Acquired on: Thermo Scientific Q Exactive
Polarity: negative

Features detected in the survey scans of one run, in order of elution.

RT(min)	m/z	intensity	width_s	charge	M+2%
10.94	116.113	5.4e5	4	-	-
10.95	185.159	2.1e5	2	-	-
10.95	106.041	5.0e5	2	-	-
10.96	116.973	2.6e5	3	-	-
10.96	173.046	5.0e5	11	-	-
10.97	116.031	4.9e5	4	-	-
10.98	175.047	2.3e5	11	-	-
10.99	116.111	4.9e5	4	-	-
10.99	179.038	7.6e5	10	-	-
10.99	119.026	3.8e5	9	-	-
10.99	245.218	2.0e5	4	-	-
11.01	184.995	5.0e5	4	-	-
11.01	90.019	6.2e5	6	-	-
11.01	140.963	1.9e5	5	-	-
11.04	116.973	2.4e5	3	-	-
11.05	116.032	3.9e5	5	-	-
11.05	302.155	1.0e6	29	-	-
11.05	185.159	5.6e5	5	-	-
11.05	125.900	3.4e5	7	-	-
11.06	179.038	7.4e5	4	-	-
11.06	116.112	3.9e5	9	-	-
11.09	184.995	8.3e5	4	-	-
11.10	244.972	3.3e5	6	-	-
11.10	247.944	2.0e5	8	-	-
11.10	106.041	4.5e5	2	-	-
11.11	146.966	6.9e5	9	-	-
11.11	91.031	5.4e5	8	-	-
11.11	101.061	4.8e5	4	-	-
11.12	115.077	6.5e5	32	-	-
11.12	147.030	6.1e5	7	-	-
11.12	117.038	6.0e5	9	-	-
11.13	87.009	5.0e5	26	-	-
11.13	248.196	2.6e5	8	-	-
11.13	73.020	3.4e5	9	-	-
11.15	185.158	9.3e5	2	-	-
11.15	184.979	3.4e5	8	-	-
11.15	125.900	3.1e5	2	-	-
11.15	221.159	2.3e5	7	-	-
11.15	75.009	7.1e5	2	-	-
11.15	245.223	3.9e5	4	-	-
11.15	247.947	2.7e5	4	-	-
11.15	92.063	2.3e5	3	-	-
11.15	248.200	2.1e5	4	-	-
11.16	184.996	1.1e6	3	-	-
11.16	244.975	5.1e5	3	-	-
11.17	145.030	3.0e5	18	-	-
11.17	92.006	2.6e5	7	-	-
11.17	220.946	2.2e5	4	-	-
11.17	87.027	2.1e5	10	-	-
11.18	185.156	1.1e6	2	-	-
11.18	125.900	3.4e5	1	-	-
11.18	92.062	2.8e5	2	-	-
11.18	141.070	1.9e5	2	-	-
11.18	119.017	7.4e5	3	1	-
11.19	75.009	7.7e5	3	-	-
11.19	91.031	7.2e5	4	-	-
11.19	116.973	2.5e5	7	-	-
11.19	148.044	2.9e5	4	-	-
11.19	381.135	1.9e5	29	-	-
11.20	106.041	2.5e5	1	-	-
11.20	125.900	4.1e5	2	-	-
11.21	119.026	2.5e5	3	-	-
11.21	459.136	2.4e5	7	-	-
11.21	244.949	2.1e5	5	-	-
11.22	437.154	7.9e5	8	1	-
11.22	389.121	3.0e5	22	-	-
11.22	116.032	2.4e5	2	-	-
11.22	187.061	2.2e5	7	-	-
11.22	185.174	4.1e5	4	-	-
11.22	245.245	1.9e5	12	-	-
11.23	273.053	4.0e5	8	-	-
11.23	245.216	3.7e5	2	-	-
11.23	202.072	3.2e5	9	-	-
11.23	304.061	2.2e5	7	-	-
11.23	184.997	1.4e6	6	-	-
11.23	75.009	7.9e5	2	-	-
11.23	244.976	6.7e5	6	-	-
11.23	101.024	5.1e5	17	-	-
11.23	92.006	3.3e5	2	-	-
11.23	247.949	2.9e5	6	-	-
11.23	140.964	2.0e5	9	-	-
11.23	74.003	2.0e5	5	-	-
11.24	128.072	3.5e5	26	-	-
11.24	207.081	1.9e5	8	-	-
11.24	122.045	5.1e5	12	-	-
11.24	220.949	3.7e5	6	-	-
11.24	119.026	3.5e5	2	-	-
11.25	242.052	2.3e5	40	-	-
11.25	119.017	7.9e5	3	-	-
11.25	184.980	4.7e5	6	-	-
11.25	366.151	4.1e5	28	-	-
11.25	244.951	2.4e5	6	-	-
11.26	91.031	8.7e5	6	-	-
11.26	245.220	7.1e5	5	-	-
11.26	221.158	3.0e5	5	-	-
11.26	141.070	2.0e5	5	-	-
11.27	87.027	3.6e5	8	-	-
11.27	74.044	2.1e5	5	-	-
11.27	185.156	1.5e6	5	-	-
11.27	125.900	3.8e5	4	-	-
11.27	92.063	3.6e5	5	-	-
11.27	191.020	3.1e5	41	-	-
11.27	248.196	3.0e5	5	-	-
11.27	118.082	2.1e5	5	-	-
11.28	147.030	7.2e5	9	-	-
11.28	101.061	5.3e5	9	-	-
11.28	185.172	4.9e5	2	-	-
11.28	245.246	2.4e5	4	-	-
11.29	123.902	1.0e6	4	-	-
11.29	200.068	3.4e5	30	-	-
11.29	207.058	3.1e5	46	-	-
11.29	250.076	6.3e5	43	-	-
11.29	125.900	3.2e5	1	-	-
11.30	198.061	5.7e5	33	-	-
11.30	104.035	4.4e5	13	-	-
11.30	103.022	2.6e5	27	-	-
11.30	392.150	2.5e5	13	-	-
11.30	196.054	8.5e5	34	-	-
11.30	183.061	2.2e5	31	-	-
11.31	244.975	7.7e5	4	-	-
11.31	247.947	3.1e5	4	-	-
11.31	118.000	2.2e5	3	-	-
11.31	91.031	1.0e6	2	-	-
11.31	148.052	6.6e5	29	-	-
11.31	189.077	2.7e5	8	-	-
11.31	74.003	2.3e5	3	-	-
11.31	140.963	2.2e5	3	-	-
11.31	309.132	2.1e5	23	-	-
11.31	116.031	2.0e5	3	-	-
11.32	100.031	1.1e6	20	-	-
11.32	115.077	7.1e5	16	-	-
11.32	106.041	3.3e5	2	-	-
11.32	369.153	2.4e5	24	-	-
11.32	75.009	7.9e5	3	-	-
11.32	145.014	4.4e5	42	-	-
11.33	187.080	1.7e6	29	-	-
11.33	73.029	1.7e6	22	-	-
11.33	166.062	1.0e6	30	-	-
11.33	125.900	3.6e5	2	-	-
11.33	102.046	2.2e5	29	-	-
11.33	316.171	2.2e5	23	-	-
11.33	91.031	9.7e5	2	-	-
11.33	119.017	7.9e5	5	-	-
11.33	156.027	6.3e5	40	-	-
11.33	343.075	2.2e5	31	-	-
11.34	245.221	7.7e5	2	-	-
11.34	431.181	7.3e5	21	-	-
11.34	221.158	3.2e5	3	-	-
11.34	165.040	6.5e5	37	-	-
11.35	231.082	5.6e5	29	-	-
11.35	289.050	2.5e5	39	-	-
11.35	76.039	2.3e5	26	-	-
11.35	267.079	1.2e6	38	-	-
11.35	73.020	5.3e5	15	-	-
11.35	104.035	4.8e5	17	-	-
11.35	373.126	2.6e5	25	-	-
11.36	179.056	1.0e6	29	1	-
11.36	239.077	5.5e5	28	-	-
11.36	92.006	4.0e5	2	-	-
11.36	158.939	2.6e5	32	-	-
11.36	222.047	1.2e6	28	-	-
11.36	134.895	1.0e6	1	-	-
11.36	136.892	3.3e5	2	-	-
11.36	116.973	3.0e5	43	-	-
11.36	215.033	3.0e5	10	-	-
11.36	225.054	2.0e5	24	-	-
11.37	87.027	3.9e5	6	-	-
11.37	125.900	3.7e5	5	-	-
11.37	174.038	2.8e5	36	-	-
11.37	148.044	2.8e5	21	-	-
11.37	247.102	1.4e6	28	-	-
11.37	453.163	4.1e5	27	-	-
11.38	92.062	3.7e5	2	-	-
11.38	118.082	2.3e5	3	-	-
11.38	233.103	1.9e5	8	-	-
11.38	184.994	1.1e6	2	-	-
11.38	186.080	2.6e5	27	-	-
11.38	74.044	2.2e5	3	-	-
11.39	122.045	6.4e5	21	-	-
11.39	143.024	1.3e6	41	-	-
11.40	565.229	1.6e6	32	1	-
11.40	184.997	1.6e6	2	-	-
11.40	117.038	1.1e6	28	-	-
11.40	244.976	7.5e5	2	-	-
11.40	75.000	7.3e5	29	-	-
11.40	101.061	5.3e5	12	-	-
11.40	211.073	4.4e5	24	-	-
11.40	220.949	3.2e5	2	-	-
11.40	145.030	3.2e5	29	-	-
11.40	247.948	3.1e5	2	-	-
11.40	243.091	2.6e5	27	-	-
11.40	118.000	2.3e5	2	-	-
11.40	135.048	2.1e5	26	-	-
11.40	564.229	5.5e5	31	-	-
11.40	365.139	2.2e5	20	-	-
11.40	303.103	2.0e5	14	-	-
11.41	91.031	9.4e5	4	-	-
11.41	75.009	7.6e5	1	-	-
11.41	131.044	6.1e5	29	-	-
11.42	185.157	1.5e6	3	-	-
